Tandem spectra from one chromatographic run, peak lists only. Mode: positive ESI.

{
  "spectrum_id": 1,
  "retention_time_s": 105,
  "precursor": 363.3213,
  "peakList": {"59.062": 11, "89.061": 11, "125.094": 7, "133.086": 24, "149.019": 8, "195.122": 100, "233.044": 9, "242.950": 7, "242.988": 11, "251.047": 82, "280.206": 10, "281.173": 20, "285.165": 11, "296.229": 7, "314.251": 13, "322.273": 8, "328.249": 19, "345.227": 25, "345.265": 5, "346.201": 10, "346.263": 18, "346.305": 5}
}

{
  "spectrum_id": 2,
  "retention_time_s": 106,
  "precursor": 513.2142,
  "peakList": {"250.984": 10, "393.180": 2, "457.152": 100, "496.392": 3, "513.214": 49}
}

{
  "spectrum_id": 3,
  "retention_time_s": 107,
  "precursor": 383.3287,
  "peakList": {"59.062": 2, "88.122": 1, "95.089": 1, "109.098": 1, "119.086": 2, "149.098": 1, "157.094": 1, "183.117": 2, "197.131": 1, "198.132": 1, "282.184": 3, "301.140": 29, "322.988": 1, "325.282": 1, "342.202": 1, "365.174": 1, "365.308": 2, "365.324": 1, "365.337": 1, "366.320": 3, "366.369": 1, "383.329": 100}
}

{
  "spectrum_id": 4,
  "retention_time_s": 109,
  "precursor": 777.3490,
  "peakList": {"286.309": 2, "287.314": 2, "301.140": 4, "457.152": 12, "499.194": 100, "777.346": 24}
}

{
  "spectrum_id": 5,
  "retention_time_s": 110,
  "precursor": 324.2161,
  "peakList": {"97.068": 3, "113.061": 3, "121.030": 4, "139.012": 3, "149.023": 41, "205.085": 18, "223.107": 8, "239.145": 2, "241.126": 2, "265.124": 2, "279.162": 32, "279.185": 4, "282.187": 5, "282.208": 3, "289.164": 4, "289.196": 3, "289.258": 3, "307.156": 3, "307.224": 3, "307.248": 5, "307.267": 3, "324.213": 100}
}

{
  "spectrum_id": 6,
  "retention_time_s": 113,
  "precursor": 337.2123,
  "peakList": {"59.062": 100, "89.059": 5, "151.095": 16, "152.099": 9, "169.159": 2, "170.163": 2, "279.102": 2, "320.288": 17, "337.213": 58}
}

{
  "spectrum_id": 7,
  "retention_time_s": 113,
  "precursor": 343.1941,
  "peakList": {"88.110": 1, "98.984": 1, "105.032": 2, "153.021": 1, "163.075": 8, "165.022": 2, "175.043": 1, "175.071": 1, "245.085": 2, "282.287": 1, "283.262": 9, "284.267": 44, "301.142": 3, "302.146": 22, "307.261": 1, "308.263": 1, "325.207": 1, "325.259": 1, "327.079": 1, "343.193": 100}
}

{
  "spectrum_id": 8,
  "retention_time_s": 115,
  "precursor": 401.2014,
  "peakList": {"55.055": 1, "59.063": 11, "83.086": 1, "88.113": 9, "89.116": 7, "95.084": 5, "149.131": 3, "267.163": 6, "281.184": 9, "312.294": 1, "319.189": 5, "341.089": 7, "341.199": 9, "343.191": 17, "352.302": 9, "365.314": 5, "383.311": 2, "383.327": 2, "383.344": 5, "384.313": 2, "384.336": 9, "401.202": 100}
}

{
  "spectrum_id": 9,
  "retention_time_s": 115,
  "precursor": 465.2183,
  "peakList": {"83.051": 7, "113.000": 16, "117.009": 12, "119.084": 7, "131.086": 6, "147.020": 12, "195.039": 12, "213.053": 70, "220.120": 24, "223.142": 12, "225.067": 11, "228.973": 7, "235.147": 86, "237.164": 16, "259.012": 100, "281.111": 6, "299.108": 7, "313.125": 10, "331.141": 39, "409.123": 27, "430.284": 7, "448.229": 19}
}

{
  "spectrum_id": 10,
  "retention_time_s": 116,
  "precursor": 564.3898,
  "peakList": {"74.097": 4, "119.083": 4, "133.069": 2, "133.084": 2, "184.071": 8, "229.003": 3, "268.299": 20, "279.121": 5, "286.186": 4, "286.309": 55, "399.313": 7, "413.196": 5, "435.166": 11, "491.220": 2, "504.266": 9, "506.355": 4, "529.386": 11, "547.270": 17, "547.321": 3, "547.350": 2, "547.378": 5, "564.387": 100}
}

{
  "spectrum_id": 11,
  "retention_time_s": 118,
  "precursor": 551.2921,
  "peakList": {"59.063": 7, "60.065": 2, "119.088": 3, "183.041": 2, "229.011": 2, "231.010": 1, "238.177": 1, "255.248": 2, "272.275": 1, "273.260": 2, "309.116": 2, "400.218": 2, "435.150": 2, "435.170": 2, "436.170": 8, "491.226": 4, "492.230": 1, "510.258": 1, "516.265": 1, "534.259": 3, "534.288": 12, "551.291": 100}
}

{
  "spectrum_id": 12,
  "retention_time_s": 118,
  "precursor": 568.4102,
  "peakList": {"184.073": 10, "492.346": 8, "510.355": 100, "568.409": 15}
}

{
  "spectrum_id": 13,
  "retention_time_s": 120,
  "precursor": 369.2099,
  "peakList": {"59.061": 1, "88.115": 1, "110.976": 2, "181.056": 1, "221.078": 1, "233.086": 2, "309.277": 4, "310.283": 16, "313.111": 1, "319.254": 1, "324.320": 1, "327.074": 1, "334.283": 1, "337.276": 1, "351.265": 1, "351.322": 1, "369.208": 100}
}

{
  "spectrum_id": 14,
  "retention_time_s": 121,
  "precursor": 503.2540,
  "peakList": {"59.063": 2, "83.051": 2, "171.116": 1, "175.016": 5, "227.043": 4, "228.994": 1, "257.051": 4, "283.112": 7, "313.119": 26, "339.177": 4, "362.283": 1, "369.176": 3, "369.195": 4, "369.222": 2, "391.143": 1, "435.164": 3, "435.180": 1, "441.251": 1, "447.194": 46, "447.226": 1, "486.290": 1, "503.256": 100}
}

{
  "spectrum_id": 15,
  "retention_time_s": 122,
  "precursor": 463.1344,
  "peakList": {"59.062": 42, "101.111": 5, "102.124": 7, "207.028": 78, "223.059": 55, "223.074": 7, "265.016": 8, "266.986": 15, "281.052": 100, "297.079": 36, "301.136": 12, "355.070": 93, "371.106": 73, "405.220": 14, "422.314": 14, "428.307": 15, "428.323": 37, "445.268": 15, "445.296": 10, "445.362": 35, "446.244": 10, "463.129": 13}
}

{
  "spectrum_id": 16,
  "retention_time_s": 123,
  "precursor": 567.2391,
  "peakList": {"59.062": 11, "421.210": 1, "466.180": 3, "482.266": 1, "507.243": 1, "508.361": 1, "509.283": 1, "509.381": 3, "526.245": 5, "567.238": 100}
}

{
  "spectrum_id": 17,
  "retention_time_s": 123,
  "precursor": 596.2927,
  "peakList": {"88.112": 21, "301.140": 2, "318.117": 2, "367.195": 1, "399.346": 1, "411.315": 2, "415.178": 1, "415.217": 1, "455.316": 1, "476.243": 6, "476.270": 1, "477.246": 2, "499.095": 1, "509.375": 1, "509.404": 2, "536.255": 3, "536.277": 5, "536.310": 1, "536.359": 1, "538.283": 1, "579.414": 2, "596.287": 100}
}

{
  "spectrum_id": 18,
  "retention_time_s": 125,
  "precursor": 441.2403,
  "peakList": {"59.061": 3, "88.113": 1, "89.063": 1, "90.065": 2, "133.089": 3, "134.088": 1, "135.089": 2, "145.097": 1, "180.124": 1, "239.142": 5, "240.155": 4, "241.154": 8, "242.153": 5, "315.163": 2, "358.158": 2, "367.186": 6, "367.212": 2, "383.313": 5, "423.356": 2, "424.353": 3, "424.367": 5, "441.239": 100}
}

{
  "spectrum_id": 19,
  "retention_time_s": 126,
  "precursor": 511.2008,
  "peakList": {"104.108": 2, "184.073": 6, "185.078": 3, "293.191": 1, "426.270": 2, "455.134": 63, "493.339": 3, "493.359": 3, "511.194": 100}
}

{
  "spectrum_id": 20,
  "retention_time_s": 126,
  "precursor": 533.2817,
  "peakList": {"119.085": 33, "120.088": 15, "121.092": 3, "133.065": 5, "134.068": 4, "135.073": 2, "235.146": 1, "236.152": 2, "237.158": 3, "238.170": 1, "263.127": 2, "264.123": 2, "265.137": 1, "279.113": 2, "308.124": 3, "309.131": 1, "397.200": 1, "399.199": 1, "399.215": 3, "412.186": 2, "413.184": 3, "533.279": 100}
}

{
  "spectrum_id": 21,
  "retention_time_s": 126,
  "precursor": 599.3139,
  "peakList": {"69.046": 7, "119.085": 10, "133.065": 3, "219.172": 12, "263.127": 4, "307.113": 3, "397.204": 5, "411.176": 3, "470.226": 5, "526.272": 1, "531.270": 59, "582.253": 2, "599.307": 100}
}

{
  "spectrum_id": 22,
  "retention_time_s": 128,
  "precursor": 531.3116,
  "peakList": {"117.069": 2, "119.086": 100, "133.065": 23, "135.079": 2, "235.148": 7, "237.162": 3, "243.100": 5, "261.111": 2, "263.127": 13, "307.118": 10, "397.200": 20, "411.181": 16}
}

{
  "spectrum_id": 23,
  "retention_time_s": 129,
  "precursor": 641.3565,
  "peakList": {"109.069": 1, "111.091": 46, "119.084": 1, "153.137": 3, "362.320": 1, "363.260": 2, "401.245": 2, "451.174": 2, "531.269": 9, "553.241": 2, "581.224": 5, "605.339": 2, "623.395": 2, "641.355": 100}
}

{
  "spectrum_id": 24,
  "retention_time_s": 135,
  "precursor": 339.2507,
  "peakList": {"59.062": 4, "84.084": 1, "95.088": 2, "114.961": 2, "149.020": 1, "157.103": 5, "158.997": 3, "207.096": 1, "219.009": 2, "256.097": 1, "256.137": 1, "256.155": 2, "279.115": 1, "279.131": 1, "279.200": 1, "279.218": 3, "279.238": 3, "289.238": 1, "307.267": 2, "321.247": 1, "321.282": 5, "339.250": 100}
}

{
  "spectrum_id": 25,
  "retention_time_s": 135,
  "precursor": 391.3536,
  "peakList": {"59.062": 20, "71.087": 3, "113.134": 3, "149.023": 100, "167.033": 12, "261.153": 2, "279.159": 8, "351.192": 2, "391.355": 45}
}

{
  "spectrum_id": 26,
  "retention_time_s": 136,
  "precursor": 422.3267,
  "peakList": {"119.085": 9, "121.101": 7, "131.085": 13, "133.099": 9, "135.116": 7, "145.101": 10, "147.116": 8, "159.115": 11, "161.130": 9, "173.131": 11, "175.148": 9, "185.132": 7, "187.149": 9, "201.163": 10, "213.164": 7, "215.179": 10, "295.241": 19, "313.254": 61, "331.266": 9, "387.287": 20, "405.300": 100, "422.329": 69}
}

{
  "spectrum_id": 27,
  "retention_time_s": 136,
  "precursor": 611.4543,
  "peakList": {"295.193": 100, "313.207": 3, "355.223": 4, "524.378": 6, "551.434": 96, "594.395": 4, "611.452": 23}
}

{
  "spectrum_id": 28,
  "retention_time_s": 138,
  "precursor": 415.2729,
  "peakList": {"119.086": 8, "295.195": 100, "296.197": 3, "355.218": 14, "355.249": 7, "397.309": 5, "415.279": 9}
}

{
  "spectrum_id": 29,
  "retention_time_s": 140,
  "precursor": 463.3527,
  "peakList": {"59.063": 100, "59.084": 2, "88.112": 4, "286.242": 9, "301.143": 31, "380.199": 4, "380.218": 4, "403.177": 10, "403.193": 7, "403.213": 18, "403.228": 3, "403.268": 9, "428.304": 16, "445.313": 18, "445.361": 14, "446.106": 7, "446.152": 17}
}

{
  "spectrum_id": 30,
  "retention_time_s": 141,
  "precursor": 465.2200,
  "peakList": {"119.088": 6, "195.042": 4, "205.107": 5, "220.125": 36, "222.143": 4, "223.149": 18, "225.067": 8, "235.147": 95, "237.162": 18, "251.142": 5, "281.107": 11, "293.303": 4, "301.142": 4, "303.226": 6, "303.240": 5, "304.238": 24, "311.328": 5, "313.135": 9, "322.239": 5, "331.146": 100, "345.207": 13, "465.222": 29}
}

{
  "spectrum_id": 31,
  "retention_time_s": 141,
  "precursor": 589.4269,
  "peakList": {"59.063": 18, "301.142": 1, "311.255": 6, "459.301": 2, "531.279": 2, "571.340": 1, "589.428": 100}
}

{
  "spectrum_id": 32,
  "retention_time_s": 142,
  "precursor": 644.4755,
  "peakList": {"133.087": 26, "184.075": 14, "213.107": 15, "353.201": 22, "365.137": 19, "366.141": 38, "366.297": 11, "371.199": 12, "453.349": 15, "455.339": 19, "459.278": 100, "469.348": 34, "481.393": 16, "503.372": 43, "541.211": 18, "546.357": 57, "583.243": 18, "584.274": 11, "584.464": 24, "603.231": 21, "609.330": 11, "609.437": 75}
}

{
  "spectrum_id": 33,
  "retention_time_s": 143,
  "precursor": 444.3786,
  "peakList": {"59.063": 26, "185.117": 4, "263.248": 3, "285.164": 3, "322.216": 4, "323.217": 4, "324.213": 8, "325.200": 6, "359.286": 7, "367.303": 6, "377.311": 4, "384.184": 3, "391.305": 3, "403.211": 35, "409.304": 2, "409.391": 6, "412.333": 4, "426.298": 4, "427.294": 4, "427.352": 3, "427.377": 6, "444.378": 100}
}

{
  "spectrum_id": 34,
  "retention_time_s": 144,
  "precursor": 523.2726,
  "peakList": {"59.062": 13, "235.145": 2, "267.116": 2, "327.225": 1, "331.147": 1, "365.262": 1, "381.303": 2, "403.212": 50, "404.210": 2, "463.149": 6, "463.227": 6, "463.300": 13, "506.260": 1, "506.376": 1, "523.273": 100}
}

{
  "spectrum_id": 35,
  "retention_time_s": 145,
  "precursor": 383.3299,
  "peakList": {"59.062": 1, "81.072": 1, "119.087": 1, "131.088": 1, "145.100": 1, "157.099": 1, "175.112": 1, "247.232": 1, "291.256": 1, "301.140": 14, "301.209": 1, "305.229": 1, "321.205": 2, "322.203": 1, "322.222": 1, "323.215": 12, "333.293": 1, "342.185": 1, "347.330": 1, "351.288": 2, "365.314": 4, "383.328": 100}
}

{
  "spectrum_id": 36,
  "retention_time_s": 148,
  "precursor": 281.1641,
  "peakList": {"121.028": 3, "122.029": 3, "123.036": 3, "149.023": 57, "150.026": 82, "151.028": 100, "205.084": 5, "206.089": 7, "207.090": 21, "239.150": 3, "263.239": 2, "281.165": 25}
}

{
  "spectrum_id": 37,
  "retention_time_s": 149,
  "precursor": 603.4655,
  "peakList": {"321.210": 100, "603.463": 79}
}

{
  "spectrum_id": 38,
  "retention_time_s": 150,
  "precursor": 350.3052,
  "peakList": {"57.074": 1, "71.088": 1, "95.085": 1, "139.081": 1, "149.022": 1, "151.096": 3, "205.200": 1, "239.245": 1, "240.235": 2, "241.243": 3, "254.246": 1, "255.156": 1, "257.247": 1, "259.248": 1, "309.203": 1, "313.274": 3, "314.271": 1, "315.167": 1, "315.278": 23, "315.937": 1, "333.292": 13, "350.304": 100}
}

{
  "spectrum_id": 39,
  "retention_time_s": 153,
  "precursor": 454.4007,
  "peakList": {"89.058": 5, "90.066": 2, "133.085": 8, "134.088": 5, "135.090": 4, "179.133": 2, "197.128": 3, "239.147": 22, "240.152": 26, "241.153": 25, "293.238": 3, "301.140": 2, "339.291": 3, "413.259": 11, "419.268": 7, "419.351": 7, "436.335": 7, "437.264": 4, "437.294": 2, "437.373": 37, "437.455": 3, "454.399": 100}
}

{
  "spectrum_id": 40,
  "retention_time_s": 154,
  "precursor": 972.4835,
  "peakList": {"525.178": 3, "581.242": 17, "582.249": 2, "637.304": 100, "638.310": 21, "654.330": 32, "655.332": 7, "972.480": 20}
}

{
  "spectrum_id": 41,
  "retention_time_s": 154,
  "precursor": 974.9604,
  "peakList": {"525.177": 2, "581.239": 15, "582.250": 3, "637.303": 100, "638.310": 20, "639.312": 3, "654.330": 23, "655.333": 5, "659.287": 74, "660.289": 13, "966.436": 2, "966.946": 3, "974.958": 53}
}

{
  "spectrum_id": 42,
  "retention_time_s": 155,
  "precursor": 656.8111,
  "peakList": {"337.026": 3, "338.026": 2, "471.126": 3, "525.183": 5, "526.181": 4, "527.188": 12, "528.189": 5, "581.238": 28, "582.249": 11, "583.248": 42, "584.251": 27, "637.304": 57, "638.312": 11, "639.311": 100, "640.314": 86, "648.291": 2, "654.333": 10, "656.814": 20}
}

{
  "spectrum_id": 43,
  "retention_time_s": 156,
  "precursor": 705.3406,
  "peakList": {"69.046": 12, "184.070": 1, "644.314": 2, "645.317": 14, "645.479": 4, "663.323": 1, "688.470": 1, "705.339": 100}
}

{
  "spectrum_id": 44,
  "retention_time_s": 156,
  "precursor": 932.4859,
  "peakList": {"581.242": 11, "637.305": 100, "654.332": 54, "932.484": 16}
}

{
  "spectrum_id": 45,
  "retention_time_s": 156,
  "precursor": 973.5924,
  "peakList": {"337.293": 6, "525.182": 2, "581.244": 17, "582.246": 14, "583.247": 3, "637.307": 100, "638.309": 96, "639.312": 37, "640.311": 3, "643.317": 12, "654.332": 21, "655.333": 29, "656.332": 11, "973.587": 31}
}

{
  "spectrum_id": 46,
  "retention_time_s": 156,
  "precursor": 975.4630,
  "peakList": {"525.186": 3, "581.240": 14, "582.251": 7, "637.306": 98, "638.309": 53, "639.318": 7, "654.335": 17, "655.334": 15, "659.287": 70, "660.290": 43, "661.305": 3, "966.942": 6, "975.463": 100}
}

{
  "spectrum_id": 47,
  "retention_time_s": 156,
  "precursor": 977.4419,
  "peakList": {"659.285": 100, "659.783": 2, "660.293": 13, "977.438": 55}
}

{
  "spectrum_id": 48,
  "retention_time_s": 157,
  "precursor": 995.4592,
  "peakList": {"59.063": 3, "358.368": 8, "358.385": 3, "359.369": 4, "637.294": 3, "637.318": 2, "638.282": 4, "638.324": 7, "639.308": 2, "654.303": 3, "659.290": 100, "660.293": 16, "665.303": 2, "695.357": 73, "696.369": 23, "995.469": 49}
}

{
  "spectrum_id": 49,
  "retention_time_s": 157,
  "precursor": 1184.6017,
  "peakList": {"119.085": 3, "307.119": 2, "397.201": 5, "411.183": 3, "531.275": 100, "548.301": 12, "637.303": 8, "654.328": 2, "1184.605": 44}
}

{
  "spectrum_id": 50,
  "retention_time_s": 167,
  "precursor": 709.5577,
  "peakList": {"178.119": 2, "302.140": 5, "352.988": 3, "353.203": 2, "353.264": 88, "379.282": 100, "518.387": 2, "551.502": 8, "586.177": 4, "593.512": 5, "594.509": 5, "649.295": 3, "649.418": 4, "649.440": 9, "692.461": 3, "709.565": 16}
}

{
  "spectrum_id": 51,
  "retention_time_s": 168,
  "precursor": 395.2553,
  "peakList": {"69.070": 4, "81.066": 2, "95.087": 3, "107.084": 2, "147.114": 4, "159.117": 2, "161.096": 2, "177.161": 2, "189.091": 15, "195.115": 2, "195.132": 4, "203.109": 6, "211.105": 2, "269.149": 4, "321.213": 56, "360.184": 3, "377.282": 4, "377.293": 4, "377.343": 11, "378.291": 3, "378.327": 6, "395.255": 100}
}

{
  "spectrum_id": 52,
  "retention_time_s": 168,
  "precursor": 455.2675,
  "peakList": {"321.209": 100, "395.249": 21, "455.269": 64}
}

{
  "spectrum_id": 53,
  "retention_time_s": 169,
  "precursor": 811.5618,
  "peakList": {"321.207": 40, "395.248": 27, "455.267": 89, "659.494": 15, "677.490": 3, "751.540": 17, "794.385": 3, "808.968": 2, "811.563": 100}
}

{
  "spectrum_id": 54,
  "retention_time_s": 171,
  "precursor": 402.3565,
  "peakList": {"59.059": 5, "95.083": 8, "102.128": 6, "111.046": 7, "127.110": 6, "135.118": 9, "149.143": 7, "211.200": 6, "241.144": 13, "293.252": 8, "299.253": 5, "301.150": 12, "310.305": 23, "310.329": 6, "317.281": 6, "335.298": 11, "339.345": 5, "340.358": 13, "367.328": 100, "385.236": 17, "385.301": 14, "385.331": 50}
}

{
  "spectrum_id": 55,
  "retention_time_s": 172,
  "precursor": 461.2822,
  "peakList": {"104.992": 6, "137.018": 2, "327.241": 5, "379.283": 100, "387.251": 7, "401.268": 23, "401.341": 3, "420.279": 3, "426.319": 2, "461.282": 44}
}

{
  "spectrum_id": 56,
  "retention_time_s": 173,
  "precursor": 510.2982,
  "peakList": {"59.066": 2, "89.060": 4, "104.105": 3, "133.088": 3, "147.066": 2, "167.979": 5, "177.115": 2, "184.070": 3, "283.173": 19, "297.184": 2, "323.206": 2, "376.260": 3, "449.240": 29, "449.260": 9, "467.245": 1, "469.311": 2, "475.411": 1, "492.339": 4, "493.220": 1, "493.260": 3, "493.408": 27, "510.295": 100}
}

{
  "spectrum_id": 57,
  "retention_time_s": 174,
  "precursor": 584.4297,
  "peakList": {"88.112": 1, "104.105": 2, "104.112": 1, "121.072": 1, "131.079": 1, "159.079": 6, "175.014": 2, "184.075": 2, "219.172": 1, "220.180": 2, "231.071": 2, "301.136": 3, "302.138": 1, "371.225": 3, "480.264": 1, "481.426": 1, "483.197": 3, "497.266": 1, "497.280": 2, "539.250": 25, "549.407": 2, "584.430": 100}
}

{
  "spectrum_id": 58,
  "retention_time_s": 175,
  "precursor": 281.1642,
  "peakList": {"121.028": 5, "122.034": 4, "123.033": 4, "149.023": 50, "150.025": 83, "151.027": 100, "206.088": 7, "207.092": 17, "223.151": 2, "239.152": 3, "281.167": 23}
}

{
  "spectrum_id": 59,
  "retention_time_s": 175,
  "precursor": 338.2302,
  "peakList": {"59.062": 100, "60.064": 17, "60.082": 26, "84.080": 4, "107.088": 3, "149.020": 7, "169.064": 3, "196.153": 2, "201.048": 2, "225.153": 4, "236.146": 4, "279.160": 15, "321.264": 5}
}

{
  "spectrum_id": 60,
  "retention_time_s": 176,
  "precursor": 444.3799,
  "peakList": {"59.062": 30, "88.112": 6, "93.067": 2, "102.132": 3, "167.104": 2, "185.115": 5, "345.321": 3, "363.289": 4, "377.346": 4, "381.314": 4, "391.371": 3, "395.307": 4, "395.329": 4, "409.289": 4, "409.322": 2, "409.343": 2, "409.354": 4, "409.377": 3, "427.322": 3, "427.341": 5, "427.375": 7, "444.378": 100}
}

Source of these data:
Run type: pooled QC
Method: QTOF positive mode
Dataset: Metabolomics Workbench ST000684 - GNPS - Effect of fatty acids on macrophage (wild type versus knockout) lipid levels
